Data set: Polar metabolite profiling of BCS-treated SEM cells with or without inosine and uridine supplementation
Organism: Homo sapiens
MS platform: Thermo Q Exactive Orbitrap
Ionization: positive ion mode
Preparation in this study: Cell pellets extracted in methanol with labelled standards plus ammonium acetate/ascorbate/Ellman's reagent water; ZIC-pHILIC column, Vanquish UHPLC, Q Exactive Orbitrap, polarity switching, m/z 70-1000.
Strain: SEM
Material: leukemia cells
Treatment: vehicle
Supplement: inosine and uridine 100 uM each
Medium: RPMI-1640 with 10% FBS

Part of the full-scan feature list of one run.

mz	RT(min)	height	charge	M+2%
158.045	6.00	2.5e5	-	-
786.163	6.00	2.4e5	-	-
259.044	6.00	2.3e5	-	-
277.055	6.00	2.2e5	-	-
194.048	6.00	2.1e5	-	-
190.071	6.00	1.9e5	-	-
299.037	6.00	1.7e5	-	-
258.108	6.00	1.7e5	-	-
121.040	6.00	1.6e5	-	-
311.037	6.00	1.5e5	-	-
342.103	6.00	1.4e5	-	-
205.082	6.00	1.3e5	-	-
277.103	6.00	1.3e5	-	-
164.092	6.00	1.2e5	-	-
348.994	6.00	1.2e5	-	-
214.032	6.00	1.0e5	-	-
249.060	6.00	9.7e4	-	-
157.061	6.02	4.3e5	-	-
176.092	6.02	2.1e5	-	-
244.080	6.02	1.7e5	-	-
127.050	6.02	1.5e5	-	-
306.081	6.02	1.5e5	-	-
116.058	6.02	1.4e5	-	-
154.050	6.02	1.3e5	-	-
200.055	6.02	1.2e5	-	-
559.998	6.02	1.2e5	-	-
123.055	6.02	1.2e5	-	-
170.081	6.02	1.1e5	-	-
194.085	6.02	9.2e4	-	-
188.055	6.02	8.5e4	-	-
345.165	6.02	8.4e4	-	-
213.087	6.02	8.2e4	-	-
201.039	6.02	8.1e4	-	-
289.055	6.04	5.6e5	-	-
116.065	6.04	3.9e5	-	-
538.005	6.04	2.7e5	-	-
462.091	6.04	2.0e5	-	-
116.063	6.04	2.0e5	-	-
347.097	6.04	1.9e5	-	-
117.076	6.04	1.9e5	-	-
278.123	6.04	1.9e5	-	-
272.076	6.04	1.6e5	-	-
401.070	6.04	1.5e5	-	-
116.079	6.04	1.5e5	-	-
167.082	6.04	1.4e5	-	-
114.055	6.04	1.2e5	-	-
391.086	6.04	1.2e5	-	-
752.514	6.04	1.2e5	-	-
681.482	6.04	1.1e5	-	-
124.039	6.04	8.4e4	-	-
116.038	6.06	5.5e5	-	-
155.010	6.06	4.7e5	-	-
359.253	6.06	2.0e5	-	-
433.108	6.06	1.8e5	-	-
270.073	6.06	1.7e5	-	-
307.113	6.06	1.1e5	-	-
159.157	6.06	1.0e5	-	-
345.080	6.06	9.7e4	-	-
175.043	6.06	8.5e4	-	-
174.076	6.06	8.0e4	-	-
246.061	6.06	7.8e4	-	-
463.088	6.08	6.2e5	1	-
304.150	6.08	1.6e5	-	-
244.094	6.08	1.4e5	-	-
290.269	6.08	1.3e5	-	-
163.112	6.08	1.2e5	-	-
230.113	6.08	1.1e5	-	-
506.257	6.08	1.1e5	-	-
388.253	6.08	9.8e4	-	-
350.326	6.08	9.7e4	-	-
258.061	6.08	9.6e4	-	-
242.066	6.08	9.4e4	-	-
215.055	6.08	8.4e4	-	-
304.066	6.08	8.0e4	-	-
219.097	6.10	2.5e5	-	-
230.066	6.10	1.8e5	-	-
203.066	6.10	1.8e5	-	-
375.091	6.10	1.5e5	-	-
71.939	6.10	1.2e5	-	-
199.144	6.10	1.0e5	-	-
420.114	6.10	9.4e4	-	-
142.050	6.10	8.5e4	-	-
184.060	6.12	2.9e5	-	-
380.155	6.12	2.5e5	-	-
447.055	6.12	2.1e5	-	-
138.055	6.12	1.4e5	-	-
357.081	6.12	1.3e5	-	-
518.369	6.12	1.3e5	-	-
153.091	6.12	8.8e4	-	-
215.066	6.12	8.6e4	-	-
386.168	6.14	2.6e5	-	-
157.097	6.14	2.3e5	-	-
480.115	6.14	1.9e5	-	-
327.032	6.14	1.7e5	-	-
424.108	6.14	1.6e5	-	-
324.092	6.14	1.4e5	-	-
142.123	6.14	1.2e5	-	-
123.080	6.14	9.7e4	-	-
142.086	6.14	9.0e4	-	-
424.089	6.16	3.4e5	-	-
